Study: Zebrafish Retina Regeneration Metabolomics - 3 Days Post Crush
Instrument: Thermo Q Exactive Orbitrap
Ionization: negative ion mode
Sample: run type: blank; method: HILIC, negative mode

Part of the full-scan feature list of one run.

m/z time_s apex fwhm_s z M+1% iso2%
215.876 484 2.4e5 5 - - -
216.918 484 2.0e5 5 - - -
196.884 484 1.8e5 5 - - -
238.901 484 1.7e5 6 - - -
194.927 484 1.5e5 3 - - -
116.927 485 1.2e7 8 1 0 -
215.009 488 3.8e6 25 - - -
112.984 491 3.5e6 8 - - -
116.927 492 1.3e7 10 - - -
140.985 492 1.2e6 16 - - -
300.912 493 2.4e5 104 - - -
174.946 493 1.9e5 16 - - -
144.976 494 2.8e5 19 - - -
254.926 494 1.9e5 106 - - -
259.022 494 1.7e5 15 - - -
218.963 496 1.2e6 107 - - -
105.018 496 3.7e5 28 - - -
160.953 498 3.1e5 226 - - -
91.002 499 1.0e7 15 - - -
204.943 499 4.8e5 221 - - -
91.002 501 1.0e7 5 - - -
174.955 503 5.0e5 27 - - -
91.002 506 1.1e7 8 - - -
115.919 506 2.8e6 5 - - -
215.009 507 3.7e6 112 - - -
115.919 509 2.7e6 24 - - -
112.984 510 3.7e6 13 - - -
206.944 512 3.3e5 161 - - -
91.002 513 1.0e7 15 - - -
146.965 515 6.2e5 24 - - -
112.984 520 3.3e6 25 - - -
208.934 521 2.3e6 129 - - -
140.985 521 1.4e6 29 - - -
210.931 521 7.6e5 120 - - -
288.909 521 2.9e5 106 - - -
286.912 522 6.9e5 102 - - -
280.926 523 1.7e5 80 - - -
172.957 524 4.4e6 249 - - -
232.924 524 3.1e6 82 - - -
310.902 524 1.5e6 71 - - -
278.930 524 8.3e5 84 - - -
105.018 524 5.6e5 19 - - -
292.892 524 5.2e5 70 - - -
233.924 524 4.8e5 79 1 14 -
311.902 524 3.4e5 20 1 12 17
154.946 524 3.1e5 115 - - -
296.941 524 2.0e5 68 - - -
174.946 524 1.9e5 18 - - -
356.908 524 1.5e5 26 1 23 23
116.927 525 1.5e7 4 - - -
173.957 525 4.7e5 130 1 15 -
370.869 525 3.8e5 17 - - -
312.898 525 2.9e5 72 - - -
209.934 525 2.5e5 111 - - -
91.002 526 9.1e6 6 - - -
351.868 526 3.3e5 79 1 22 -
333.858 526 1.7e5 113 - - -
313.931 527 3.9e5 206 - - -
105.018 529 5.4e5 13 - - -
274.891 529 3.7e5 20 - - -
234.872 529 1.9e5 83 - - -
91.002 530 9.0e6 3 - - -
255.880 531 4.1e5 125 - - -
187.009 531 3.3e5 36 1 15 19
240.870 531 2.9e5 98 - - -
91.002 532 9.0e6 20 - - -
115.919 532 2.8e6 5 - - -
158.978 532 5.3e5 23 1 13 14
172.993 535 7.7e5 28 1 13 14
116.927 536 1.7e7 4 - - -
338.989 537 2.5e6 29 1 7 -
360.971 537 7.9e5 29 - - -
238.870 537 2.1e5 117 - - -
194.905 539 8.1e6 112 - - -
115.919 539 2.8e6 95 - - -
272.883 539 2.0e6 107 - - -
195.905 539 1.2e6 112 1 10 -
273.883 539 4.4e5 88 - - -
192.911 539 4.0e5 92 - - -
237.871 539 1.9e5 116 - - -
116.927 540 1.7e7 17 1 0 -
112.984 543 2.8e6 4 - - -
274.891 543 3.0e5 9 - - -
160.938 544 1.5e5 130 - - -
91.002 548 8.2e6 13 - - -
350.860 550 5.1e5 74 - - -
116.927 553 1.5e7 8 - - -
142.981 554 3.9e5 121 - - -
144.976 554 3.1e5 53 - - -
116.927 555 1.6e7 3 - - -
116.927 560 1.4e7 5 - - -
91.002 561 7.8e6 4 - - -
163.952 562 5.7e5 184 - - -
91.002 563 8.2e6 9 - - -
207.942 564 5.3e5 176 - - -
116.927 570 1.5e7 5 - - -
116.927 571 1.5e7 6 - - -
91.002 571 7.2e6 15 - - -
275.887 577 1.7e5 120 - - -
222.955 580 1.9e5 148 - - -
116.927 581 1.5e7 6 - - -
98.971 581 7.1e5 91 - - -
174.953 581 4.7e5 57 - - -
237.949 581 2.4e5 62 - - -
274.879 581 2.0e5 80 - - -
118.923 582 4.8e5 92 - - -
196.901 582 4.3e5 27 - - -
176.948 582 2.5e5 30 - - -
130.991 582 2.1e5 184 - - -
220.960 583 4.7e5 161 - - -
194.988 583 2.1e5 197 - - -
116.927 584 1.4e7 5 - - -
144.976 584 3.1e5 18 - - -
150.998 584 2.2e5 184 - - -
91.002 586 6.6e6 5 - - -
91.002 590 6.6e6 9 - - -
244.985 590 2.2e5 205 - - -
142.981 595 2.2e5 18 - - -
256.959 595 1.9e5 44 - - -
174.955 597 1.4e6 30 1 4 -
91.002 599 6.2e6 8 - - -
188.971 603 4.8e6 43 1 4 1
116.927 604 1.2e7 5 - - -
202.987 604 5.4e6 51 1 5 1
217.003 604 2.2e6 57 - - -
235.953 604 6.4e5 207 - - -
160.976 604 1.7e5 40 - - -
270.975 607 2.7e5 60 - - -
346.961 607 2.0e5 34 - - -
116.927 608 1.2e7 6 - - -
284.990 609 1.7e5 70 - - -
116.927 611 1.2e7 4 - - -
215.009 618 2.9e6 13 - - -
116.927 619 1.3e7 10 - - -
142.981 622 2.5e5 18 - - -
91.002 625 5.4e6 20 - - -
218.959 626 2.8e5 134 - - -
116.927 629 1.3e7 7 - - -
215.009 629 2.9e6 19 - - -
116.927 630 1.3e7 15 - - -
116.927 633 1.3e7 4 - - -
176.969 636 1.6e5 143 - - -
232.924 637 1.6e6 31 - - -
116.927 642 1.4e7 8 - - -
91.002 643 4.8e6 4 - - -
221.958 648 6.4e5 129 - - -
215.009 649 2.9e6 23 - - -
91.002 651 4.6e6 10 - - -
177.967 652 5.1e5 129 - - -
107.024 652 2.0e5 334 - - -
234.975 656 6.5e5 109 1 7 36
196.901 656 4.9e5 36 - - -
104.024 656 2.5e5 203 - - -
121.040 656 2.1e5 146 - - -
116.927 657 1.5e7 8 - - -
235.973 657 5.6e5 79 1 5 -
142.981 657 3.1e5 48 - - -
232.975 657 2.0e5 81 - - -
109.039 659 2.4e5 175 - - -
210.931 660 3.2e5 6 - - -
146.965 661 1.3e6 68 - - -
236.953 663 2.2e5 198 - - -
105.018 664 1.3e6 163 - - -
232.924 666 3.1e6 28 - - -
116.927 668 1.5e7 9 - - -
116.927 671 1.5e7 4 - - -
529.462 673 1.6e5 10 1 37 -
116.927 674 1.7e7 4 - - -
142.981 676 2.0e5 14 - - -
116.927 677 1.8e7 13 - - -
91.002 680 3.0e6 37 - - -
240.945 681 2.0e5 95 - - -
116.927 682 1.7e7 6 - - -
335.952 685 2.0e5 44 1 14 -
257.974 688 4.9e5 216 - - -
290.894 688 1.8e5 97 - - -
142.981 688 1.7e5 16 - - -
352.858 691 1.5e5 41 1 27 -
210.931 692 8.1e5 46 - - -
274.879 692 1.9e5 82 - - -
232.924 693 6.9e6 24 - - -
372.865 693 3.0e5 30 1 24 -
378.889 693 2.1e5 52 - - -
430.835 694 1.8e5 34 1 35 -
370.923 695 2.3e5 45 - - -
296.941 695 2.1e5 55 - - -
498.823 695 1.6e5 31 1 32 -
311.902 696 1.3e6 42 - - -
434.861 696 3.9e5 42 - - -
420.846 696 3.0e5 42 1 30 25
356.907 696 2.9e5 40 - - -
370.869 697 1.6e6 31 1 26 3
300.912 697 4.1e5 80 - - -
360.879 697 2.6e5 57 1 24 -
313.898 697 1.8e5 48 - - -
310.902 699 6.2e6 43 1 1 17
292.891 699 2.4e6 45 - - -
294.888 699 3.6e5 41 - - -
334.938 699 2.7e5 44 - - -
512.838 699 1.9e5 30 - - -
